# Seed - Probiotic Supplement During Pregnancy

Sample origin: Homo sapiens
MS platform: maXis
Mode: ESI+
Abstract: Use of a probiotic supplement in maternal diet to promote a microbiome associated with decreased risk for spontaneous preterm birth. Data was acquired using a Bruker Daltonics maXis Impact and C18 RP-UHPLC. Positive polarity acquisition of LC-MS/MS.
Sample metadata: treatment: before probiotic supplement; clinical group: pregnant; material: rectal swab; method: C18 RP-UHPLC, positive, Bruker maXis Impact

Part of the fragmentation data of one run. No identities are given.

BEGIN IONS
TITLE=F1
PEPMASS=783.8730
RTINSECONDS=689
783.872 999
782.199 11
781.194 9
687.473 6
687.137 9
686.792 6
467.305 6
226.953 7
90.978 5
END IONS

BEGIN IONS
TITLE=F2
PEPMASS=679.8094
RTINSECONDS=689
676.779 185
525.351 188
496.833 188
496.331 308
467.306 272
447.295 344
438.789 271
438.288 593
409.269 405
389.251 215
380.247 378
366.138 366
365.135 999
337.105 496
END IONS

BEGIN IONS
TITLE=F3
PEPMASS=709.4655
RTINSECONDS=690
707.169 73
688.138 154
687.805 429
687.471 667
687.138 999
686.803 935
366.140 59
365.137 266
END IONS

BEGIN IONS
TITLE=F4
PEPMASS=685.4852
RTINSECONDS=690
682.577 602
681.945 488
681.887 451
679.456 666
467.310 831
447.300 488
438.287 764
409.268 854
389.254 831
380.248 999
371.243 531
351.221 434
331.215 602
157.103 457
END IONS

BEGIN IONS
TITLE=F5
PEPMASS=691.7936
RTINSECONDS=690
691.795 232
689.134 84
688.807 290
688.473 801
688.138 999
687.805 381
687.474 89
667.789 64
226.956 41
158.965 57
END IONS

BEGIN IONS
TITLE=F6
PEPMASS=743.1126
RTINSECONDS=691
688.472 54
688.134 170
687.805 370
687.471 820
687.138 999
686.803 912
676.594 55
661.595 42
226.951 160
216.921 68
200.950 42
158.961 54
END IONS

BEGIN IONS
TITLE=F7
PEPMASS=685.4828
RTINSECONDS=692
682.489 417
682.150 678
681.813 513
679.454 648
505.339 963
496.331 837
467.310 696
447.291 441
438.287 564
409.764 627
409.267 999
389.251 576
380.246 582
158.968 405
END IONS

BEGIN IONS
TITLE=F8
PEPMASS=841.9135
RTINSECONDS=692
841.914 999
839.659 31
784.552 50
784.203 156
783.874 264
783.538 205
687.474 127
687.136 110
686.795 120
430.912 39
265.962 63
226.953 92
216.917 44
90.977 35
END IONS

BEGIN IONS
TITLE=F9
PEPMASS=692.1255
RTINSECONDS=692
692.132 456
690.601 185
689.473 70
689.143 190
688.810 602
688.474 999
688.140 307
687.789 91
687.467 139
668.132 91
667.798 91
226.953 102
216.923 89
90.975 57
END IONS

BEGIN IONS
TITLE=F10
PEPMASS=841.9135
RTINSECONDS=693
841.915 999
838.604 30
784.871 29
784.543 120
784.209 235
783.872 230
783.540 122
687.472 99
687.137 105
686.792 136
362.928 34
226.954 89
216.919 30
148.984 29
END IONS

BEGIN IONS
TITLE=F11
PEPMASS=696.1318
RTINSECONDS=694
696.134 999
693.794 85
693.601 106
693.127 148
692.799 139
629.452 155
226.949 198
216.923 143
158.966 181
END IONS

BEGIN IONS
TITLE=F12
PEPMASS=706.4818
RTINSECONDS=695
706.482 221
688.141 95
687.802 238
687.473 503
687.136 999
686.804 979
366.137 45
365.137 265
337.107 46
226.951 52
END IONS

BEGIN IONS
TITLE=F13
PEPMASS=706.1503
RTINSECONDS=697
706.148 517
688.136 81
687.809 217
687.471 477
687.135 993
686.802 999
366.139 60
365.136 217
226.953 44
END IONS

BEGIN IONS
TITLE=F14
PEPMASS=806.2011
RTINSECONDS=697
803.552 258
803.211 303
802.882 408
802.549 252
784.887 130
784.541 561
784.210 634
783.871 999
783.542 765
687.810 123
687.136 192
686.804 213
226.950 123
129.989 149
END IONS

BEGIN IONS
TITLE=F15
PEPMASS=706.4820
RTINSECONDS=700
706.485 999
688.139 68
687.808 158
687.471 416
687.136 822
686.802 746
366.144 50
365.135 249
158.965 47
END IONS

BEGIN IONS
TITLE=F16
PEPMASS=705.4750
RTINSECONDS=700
705.479 413
687.797 121
687.470 469
687.134 999
686.801 735
366.141 70
365.136 394
226.952 136
END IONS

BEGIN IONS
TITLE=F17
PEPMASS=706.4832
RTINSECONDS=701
706.484 999
688.146 35
687.807 87
687.470 194
687.138 383
686.802 418
366.141 39
365.136 120
226.948 30
158.965 18
90.977 22
END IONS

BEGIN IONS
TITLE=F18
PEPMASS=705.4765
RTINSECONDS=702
705.478 578
688.137 124
687.805 190
687.469 469
687.135 999
686.803 864
366.142 161
365.136 549
337.102 88
281.043 43
226.950 135
158.966 82
90.977 61
END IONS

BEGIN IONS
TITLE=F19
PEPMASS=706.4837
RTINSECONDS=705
706.483 999
687.810 17
687.470 49
687.135 85
686.805 89
366.135 12
365.136 65
337.103 12
265.962 6
226.952 13
200.953 6
158.964 15
129.987 6
107.967 7
END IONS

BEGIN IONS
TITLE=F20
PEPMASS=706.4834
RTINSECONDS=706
706.484 999
687.806 11
687.471 24
687.134 42
686.802 34
366.141 15
365.138 39
337.108 6
226.951 16
END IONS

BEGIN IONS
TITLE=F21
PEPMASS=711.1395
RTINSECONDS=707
711.146 357
709.162 184
708.489 140
708.160 370
707.820 519
707.485 999
707.153 428
687.809 102
687.473 533
687.134 645
686.800 636
366.140 252
365.137 243
226.954 147
END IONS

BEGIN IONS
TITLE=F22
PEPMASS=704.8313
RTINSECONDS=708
687.479 147
687.141 183
686.803 141
447.297 120
429.287 96
380.239 96
366.143 160
365.137 999
362.922 95
337.107 142
265.960 124
226.950 370
158.965 173
90.976 161
END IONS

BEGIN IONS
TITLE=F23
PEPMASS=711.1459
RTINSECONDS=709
711.149 335
709.159 98
708.160 345
707.819 594
707.488 999
707.152 384
706.819 72
688.128 64
687.463 258
687.134 249
686.805 375
366.139 134
365.137 127
158.964 75
END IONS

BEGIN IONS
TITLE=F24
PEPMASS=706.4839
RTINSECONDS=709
706.484 999
687.137 7
686.802 9
365.136 28
226.953 6
158.967 5
END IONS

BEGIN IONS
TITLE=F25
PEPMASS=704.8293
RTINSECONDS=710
687.468 220
687.135 211
686.797 205
554.373 128
505.337 118
496.336 205
438.290 184
409.266 218
389.252 155
366.140 193
365.136 999
226.950 492
216.923 155
90.977 138
END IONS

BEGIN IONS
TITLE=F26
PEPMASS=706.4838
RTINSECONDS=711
706.483 999
687.145 5
365.136 15
226.951 6
END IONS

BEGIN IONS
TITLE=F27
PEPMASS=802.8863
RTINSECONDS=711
802.885 999
784.879 47
784.540 55
784.212 251
783.876 267
783.542 288
706.815 40
706.481 126
706.148 127
362.932 52
265.966 42
226.952 161
129.988 51
90.976 73
END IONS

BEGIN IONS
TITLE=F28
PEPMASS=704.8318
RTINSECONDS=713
701.223 187
687.135 194
525.858 177
496.829 161
496.324 178
467.308 148
438.794 175
438.291 181
409.263 148
365.137 999
226.951 578
216.922 147
158.965 254
117.090 194
END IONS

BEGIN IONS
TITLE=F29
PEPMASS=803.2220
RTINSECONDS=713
803.217 999
784.877 46
784.543 46
784.206 127
783.875 302
783.544 207
706.815 131
706.482 70
706.146 91
554.368 34
337.102 49
226.953 172
END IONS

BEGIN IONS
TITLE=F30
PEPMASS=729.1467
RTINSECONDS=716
726.166 68
725.828 68
725.493 41
707.482 170
707.152 313
706.816 755
706.483 999
706.149 889
END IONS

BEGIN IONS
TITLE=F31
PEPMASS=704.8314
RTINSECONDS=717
563.382 260
525.344 247
505.331 171
496.334 240
467.807 222
467.306 242
447.291 412
438.787 185
438.294 226
409.268 283
389.253 189
366.143 195
365.136 999
226.952 602
END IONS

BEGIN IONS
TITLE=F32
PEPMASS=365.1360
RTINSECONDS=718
365.136 999
243.099 70
226.951 42
161.019 86
158.964 117
90.977 186
END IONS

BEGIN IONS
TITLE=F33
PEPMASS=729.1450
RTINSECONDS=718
726.164 57
725.832 93
725.496 70
707.820 63
707.485 76
707.153 248
706.817 638
706.484 999
706.148 803
END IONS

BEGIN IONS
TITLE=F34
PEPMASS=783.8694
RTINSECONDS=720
783.873 999
782.185 12
781.188 29
707.165 13
706.816 21
706.490 50
706.146 34
365.138 13
265.960 13
226.951 49
158.964 18
156.988 11
132.985 11
END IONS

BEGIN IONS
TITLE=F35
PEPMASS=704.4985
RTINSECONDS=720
701.475 204
621.433 286
554.376 214
525.349 220
496.332 246
467.309 321
438.292 211
409.268 283
380.242 387
366.141 263
365.138 999
265.961 183
226.952 689
158.964 391
END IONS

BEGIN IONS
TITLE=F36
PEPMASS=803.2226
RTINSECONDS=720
803.218 999
783.876 69
783.544 27
707.143 29
706.819 33
706.482 69
706.146 52
439.287 21
265.957 20
226.953 44
216.921 34
158.966 32
129.987 26
115.965 19
END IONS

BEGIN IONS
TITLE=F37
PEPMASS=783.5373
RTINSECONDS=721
783.541 999
781.206 45
707.155 29
706.814 52
706.484 86
706.141 48
340.971 18
337.104 25
226.951 54
158.962 25
END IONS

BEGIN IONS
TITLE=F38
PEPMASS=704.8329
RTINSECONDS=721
703.114 264
701.173 251
679.460 262
642.463 255
505.330 266
496.838 253
496.326 349
467.322 336
366.139 278
365.135 999
331.209 258
226.950 970
158.966 297
90.976 380
END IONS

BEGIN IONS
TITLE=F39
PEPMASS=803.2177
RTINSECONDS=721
803.219 999
784.211 36
783.876 68
783.541 45
749.511 19
732.102 22
707.480 20
706.811 29
706.485 53
706.150 69
409.272 20
362.929 18
226.949 46
158.962 31
END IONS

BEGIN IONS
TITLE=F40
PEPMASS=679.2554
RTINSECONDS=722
677.456 57
367.142 57
366.137 225
365.136 999
338.105 83
337.107 470
226.952 109
158.965 48
129.987 64
90.977 73
END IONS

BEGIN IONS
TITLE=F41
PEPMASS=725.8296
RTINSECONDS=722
725.832 333
707.488 54
707.150 284
706.817 616
706.482 892
706.149 999
685.433 41
END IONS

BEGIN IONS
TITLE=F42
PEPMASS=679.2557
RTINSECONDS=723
677.470 57
366.139 180
365.136 999
338.107 112
337.103 386
226.950 75
158.965 65
90.976 58
END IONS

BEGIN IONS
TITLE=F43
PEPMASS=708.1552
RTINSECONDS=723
706.483 999
706.149 822
END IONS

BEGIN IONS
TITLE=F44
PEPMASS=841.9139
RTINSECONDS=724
841.914 999
707.139 30
706.815 28
706.486 52
706.149 64
296.865 23
226.951 58
216.922 38
158.966 38
END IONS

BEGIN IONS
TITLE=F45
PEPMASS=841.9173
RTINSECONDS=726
841.914 999
784.201 21
707.155 20
706.818 25
706.479 41
706.153 47
226.952 31
218.917 29
216.923 32
END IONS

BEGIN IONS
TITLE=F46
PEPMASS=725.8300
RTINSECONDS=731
725.830 999
707.479 24
707.285 20
707.164 29
706.825 55
706.480 161
706.146 218
681.484 15
420.883 15
226.951 46
216.925 46
158.965 43
129.988 19
END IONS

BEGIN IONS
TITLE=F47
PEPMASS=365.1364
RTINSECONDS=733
365.134 127
226.950 404
184.891 55
158.964 625
90.977 999
END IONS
